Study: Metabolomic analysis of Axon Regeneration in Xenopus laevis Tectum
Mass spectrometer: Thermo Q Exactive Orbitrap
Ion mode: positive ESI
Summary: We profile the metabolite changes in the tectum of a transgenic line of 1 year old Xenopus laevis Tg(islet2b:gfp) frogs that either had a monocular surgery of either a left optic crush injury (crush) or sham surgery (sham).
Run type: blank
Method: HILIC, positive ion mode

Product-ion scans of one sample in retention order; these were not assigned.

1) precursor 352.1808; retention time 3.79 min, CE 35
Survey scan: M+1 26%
74.0969/100,91.8616/2,219.0565/7,279.0923/87

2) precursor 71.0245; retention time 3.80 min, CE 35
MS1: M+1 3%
50.3523/90,50.7067/92,52.9489/93,53.2128/89,53.3689/89,54.6372/87,54.9799/93,61.9016/100,61.9168/98

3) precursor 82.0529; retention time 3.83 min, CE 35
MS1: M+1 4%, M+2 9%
53.9980/44,54.0345/29,55.0014/36,55.0378/52,55.0548/15,59.0498/15,61.9626/9,62.0195/9,62.0490/11,62.8900/9,63.8863/9,65.0391/18,67.0422/100,80.0499/34,82.0528/58

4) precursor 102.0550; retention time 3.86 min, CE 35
57.0453/3,58.0657/48,59.0736/44,60.0450/7,60.0814/11,61.0290/48,72.0449/4,72.0813/7,74.0969/26,87.0682/100

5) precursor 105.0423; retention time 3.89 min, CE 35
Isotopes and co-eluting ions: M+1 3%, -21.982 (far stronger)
54.9571/24,56.0014/23,60.0724/27,62.0422/24,64.0163/100,64.0187/48,81.0584/24,91.8628/40,94.0968/26,94.9934/21

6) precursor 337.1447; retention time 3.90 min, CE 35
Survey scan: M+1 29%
59.0610/100,279.0923/19

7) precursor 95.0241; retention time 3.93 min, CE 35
53.9981/14,54.0345/100

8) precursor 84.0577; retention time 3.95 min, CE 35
56.0501/46,59.0497/91,60.0025/51,61.0289/100

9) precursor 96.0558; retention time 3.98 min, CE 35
53.9981/5,54.0345/50,55.0014/5,55.0378/100,81.0022/2,93.9873/2

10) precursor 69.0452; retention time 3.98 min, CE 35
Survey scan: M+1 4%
69.0452/100

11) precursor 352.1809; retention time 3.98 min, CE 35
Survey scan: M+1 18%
51.9855/2,60.0437/2,61.0738/2,61.9573/2,67.0843/3,70.0416/3,74.0969/100,91.8619/5,98.9662/3,170.9112/3,248.1004/3,279.0924/78

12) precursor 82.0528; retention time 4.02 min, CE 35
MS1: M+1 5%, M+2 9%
53.9981/38,54.0345/56,55.0014/51,55.0378/77,55.0548/15,65.0391/24,67.0422/99,80.0498/56,82.0528/100

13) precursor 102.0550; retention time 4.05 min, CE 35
57.0454/2,58.0657/36,59.0736/18,60.0451/8,60.0814/11,61.0290/62,72.0449/4,72.0813/6,74.0969/30,84.0447/3,84.0812/2,87.0682/100,102.0553/3

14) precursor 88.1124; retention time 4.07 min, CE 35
58.0658/5,59.0497/2,70.0656/100,71.0610/5,71.0692/2,88.1124/54

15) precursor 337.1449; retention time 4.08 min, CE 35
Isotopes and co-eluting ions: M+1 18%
59.0610/100,219.0563/2,279.0923/19

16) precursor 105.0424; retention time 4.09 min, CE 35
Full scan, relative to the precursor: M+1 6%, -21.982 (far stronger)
50.9810/28,56.0782/33,61.0847/56,64.0163/100,64.0188/81,64.0270/30

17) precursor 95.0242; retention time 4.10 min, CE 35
53.9981/14,54.0345/100

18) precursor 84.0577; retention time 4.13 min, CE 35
53.9196/54,56.0501/69,59.0498/89,61.0290/74,61.9217/82,62.0488/63,67.0546/100

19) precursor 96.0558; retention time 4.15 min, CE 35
53.9981/3,54.0345/61,55.0014/6,55.0315/14,55.0378/100,62.0505/2,62.0643/2,62.0711/2,79.0546/4,94.0491/2

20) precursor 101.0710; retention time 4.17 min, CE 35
59.0610/38,60.0450/100,60.0643/34,60.0814/18,61.0290/3,84.0892/6,87.0681/2,101.0710/8

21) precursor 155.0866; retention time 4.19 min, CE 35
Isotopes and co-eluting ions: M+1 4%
59.0610/100,74.0968/2,113.1073/4,114.0661/3,114.0914/6

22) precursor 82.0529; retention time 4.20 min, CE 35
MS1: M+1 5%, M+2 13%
53.9980/33,54.0345/21,55.0014/22,55.0378/40,55.0548/7,56.0502/6,59.0498/7,63.0619/6,65.0391/21,67.0139/6,67.0422/100,80.0498/34,82.0530/43

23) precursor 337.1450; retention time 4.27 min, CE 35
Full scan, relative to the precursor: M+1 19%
59.0610/100,219.0563/3,279.0924/18

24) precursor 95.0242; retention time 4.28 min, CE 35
53.9981/12,54.0345/100

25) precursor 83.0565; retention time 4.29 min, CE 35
54.6612/33,54.9700/42,56.6856/37,59.0497/100,59.3122/40,60.3454/34,64.3002/34,70.6093/38,73.5834/33,76.7623/40,78.2467/42

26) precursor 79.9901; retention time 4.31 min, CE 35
53.0028/100,53.9981/49,54.0345/35,61.9301/24,62.0423/25,75.9861/27

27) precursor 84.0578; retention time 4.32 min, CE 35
56.0502/57,57.0184/37,59.0498/68,61.0290/100,63.8901/40,84.0577/87

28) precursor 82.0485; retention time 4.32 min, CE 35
53.9981/20,54.0345/23,54.0492/5,55.0015/20,55.0379/57,55.0549/18,59.0498/10,65.0391/25,67.0422/100,77.9483/7,80.0499/39,82.0485/52

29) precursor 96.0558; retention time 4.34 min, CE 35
53.9981/6,54.0345/58,55.0014/5,55.0379/100,60.0810/2,88.9771/2,91.8622/8,94.0400/3

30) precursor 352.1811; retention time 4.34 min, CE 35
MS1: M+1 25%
55.0688/2,62.0860/2,74.0969/100,94.0488/2,100.9817/2,122.0864/2,129.1082/3,159.0080/3,191.9015/3,196.1670/3,201.0459/3,219.0560/16,247.9689/3,279.0923/77,316.8635/3,324.2447/3,334.9804/3

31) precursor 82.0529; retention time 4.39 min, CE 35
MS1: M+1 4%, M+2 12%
53.9981/26,54.0345/23,54.9631/6,55.0014/17,55.0378/41,55.0548/15,57.9966/6,59.0498/10,65.0391/27,67.0422/100,80.0498/52,82.0528/33

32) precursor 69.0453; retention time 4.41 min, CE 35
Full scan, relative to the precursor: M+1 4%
62.0089/1,66.0295/1,69.0453/100

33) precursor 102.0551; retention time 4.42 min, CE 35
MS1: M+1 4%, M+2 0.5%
57.0454/2,58.0658/28,59.0736/15,60.0450/7,60.0814/10,61.0290/100,72.0450/2,72.0813/8,74.0969/22,84.0449/4,87.0682/65,102.0552/2

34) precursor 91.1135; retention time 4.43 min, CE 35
52.0259/4,53.0028/6,55.0174/4,56.0130/4,60.0680/13,61.0759/4,61.0775/4,64.0941/4,70.9613/4,73.0846/18,74.0872/100,75.9585/4,81.0045/5,91.1135/88

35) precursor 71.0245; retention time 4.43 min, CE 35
56.3721/100,59.0585/82,61.2838/94,61.9797/93,62.0284/79,62.3899/88,66.5421/90

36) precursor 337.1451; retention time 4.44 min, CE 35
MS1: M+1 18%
59.0610/100,219.0562/6,279.0923/17

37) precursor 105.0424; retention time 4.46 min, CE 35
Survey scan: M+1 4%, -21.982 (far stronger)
54.9406/12,60.0814/36,61.0786/13,61.0847/45,64.0164/100,64.0187/38,70.0657/19,88.0760/33,91.8621/32

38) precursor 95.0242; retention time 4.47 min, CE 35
53.9981/16,54.0345/100,67.0296/2

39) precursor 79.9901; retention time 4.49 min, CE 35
53.0029/100,53.0392/30,53.9981/59,54.0345/40,54.9216/25,61.9490/28

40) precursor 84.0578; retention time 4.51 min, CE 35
53.0029/52,54.9562/54,54.9575/42,56.0501/55,59.0498/72,61.0291/47,62.9177/40,67.0548/55,67.9794/44,69.9359/45,84.0578/100

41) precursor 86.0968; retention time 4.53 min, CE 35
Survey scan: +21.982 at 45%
51.0023/4,54.9668/4,69.0705/9,71.0734/26,86.0968/100

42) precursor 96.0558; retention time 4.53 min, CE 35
53.9981/3,54.0345/66,55.0014/4,55.0378/100,69.0290/2,96.0557/4

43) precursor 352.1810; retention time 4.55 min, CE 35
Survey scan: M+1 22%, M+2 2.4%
58.9745/3,59.0498/4,69.9880/4,74.0969/100,81.0635/4,91.8626/8,104.0870/4,110.0752/3,111.9810/3,130.9778/4,158.8010/5,158.9153/4,158.9771/4,159.1501/4,219.0558/9,279.0923/78,279.9979/4,320.0049/3,324.2516/4

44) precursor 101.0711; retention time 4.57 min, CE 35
59.0610/21,60.0450/100,60.0644/13,60.0814/18,61.0290/3,84.0893/6,101.0710/5

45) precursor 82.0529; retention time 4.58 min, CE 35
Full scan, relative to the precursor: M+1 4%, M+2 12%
51.0536/8,53.9981/35,54.0345/25,55.0014/20,55.0379/47,55.0550/9,63.0910/10,65.0391/22,67.0422/100,80.0498/31,82.0530/48

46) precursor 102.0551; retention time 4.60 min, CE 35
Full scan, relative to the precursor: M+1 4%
57.0705/5,58.0658/40,59.0735/10,60.0450/9,60.0814/15,61.0290/100,72.0449/5,72.0812/11,74.0969/56,84.0447/3,87.0682/71

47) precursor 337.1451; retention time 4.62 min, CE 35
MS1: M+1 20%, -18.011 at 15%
59.0610/100,279.0924/19

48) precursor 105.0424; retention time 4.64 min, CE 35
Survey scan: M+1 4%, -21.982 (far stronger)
60.0814/40,61.0847/58,62.0573/11,64.0163/100,64.0187/41,70.0657/30,74.9838/11,81.0388/11,88.0760/43,91.8617/28,91.8643/18,105.0448/27

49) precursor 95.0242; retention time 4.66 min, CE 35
53.9981/10,54.0345/100

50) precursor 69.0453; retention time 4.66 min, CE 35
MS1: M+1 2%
51.9353/1,55.0218/1,62.0517/1,62.0921/1,69.0453/100

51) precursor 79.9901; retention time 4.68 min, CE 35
53.0029/100,53.5275/26,53.9982/29,54.0105/23,59.4798/24,60.8732/27,62.1335/34,64.0830/29,70.6857/28,75.0449/31

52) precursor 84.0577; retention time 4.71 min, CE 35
50.0044/70,61.9508/79,67.0658/92,80.9122/100

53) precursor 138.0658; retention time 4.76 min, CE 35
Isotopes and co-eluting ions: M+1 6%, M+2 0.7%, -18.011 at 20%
54.9608/14,62.0774/16,88.0637/18,91.1135/100,97.0762/51,127.0738/17

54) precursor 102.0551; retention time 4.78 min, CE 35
57.0705/4,58.0658/48,59.0736/21,60.0450/8,60.0814/20,61.0290/100,72.0812/12,74.0969/72,84.0447/5,87.0682/69,91.8635/4

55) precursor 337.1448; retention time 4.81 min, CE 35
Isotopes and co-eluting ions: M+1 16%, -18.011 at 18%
59.0610/100,62.0476/3,70.0275/3,85.1014/4,91.8628/8,94.0759/3,158.8037/4,184.1776/4,192.9654/4,196.0529/5,200.0790/4,219.0564/11,252.7157/4,264.2966/4,279.0927/17,302.3748/4

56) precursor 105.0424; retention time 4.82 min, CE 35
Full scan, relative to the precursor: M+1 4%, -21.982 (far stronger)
60.0814/11,61.0847/15,64.0163/100,70.0657/32,87.9105/7,88.0760/43,91.8627/14,93.8557/7

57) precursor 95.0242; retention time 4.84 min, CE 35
53.9981/9,54.0345/100

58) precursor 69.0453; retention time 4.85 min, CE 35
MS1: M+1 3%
54.0511/1,59.0668/1,69.0453/100

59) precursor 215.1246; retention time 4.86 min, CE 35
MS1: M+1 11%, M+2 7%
54.9218/6,60.0527/6,70.9627/6,130.9659/6,196.0720/5,215.1246/100

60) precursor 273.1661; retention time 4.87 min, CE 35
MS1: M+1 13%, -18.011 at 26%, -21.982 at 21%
55.0766/4,79.9433/3,80.8943/4,91.8612/7,91.8637/8,93.9592/4,131.1415/4,150.9250/4,193.2187/4,196.2504/4,273.1663/100

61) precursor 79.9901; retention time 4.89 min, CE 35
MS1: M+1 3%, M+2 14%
53.0028/100,56.7580/29,59.4871/34,61.9652/31,62.1280/34,62.2402/32,64.8665/30,70.3009/31,70.5916/35,71.9282/37,74.9939/31

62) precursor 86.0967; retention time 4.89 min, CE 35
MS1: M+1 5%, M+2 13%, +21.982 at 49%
56.0501/2,62.0013/2,64.0766/2,71.0735/43,86.0968/100

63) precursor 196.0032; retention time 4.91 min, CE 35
55.0787/33,61.9702/33,80.8958/39,81.0273/35,89.0600/67,91.8619/35,94.0119/41,94.0855/44,102.0137/41,114.1276/100,132.0089/40
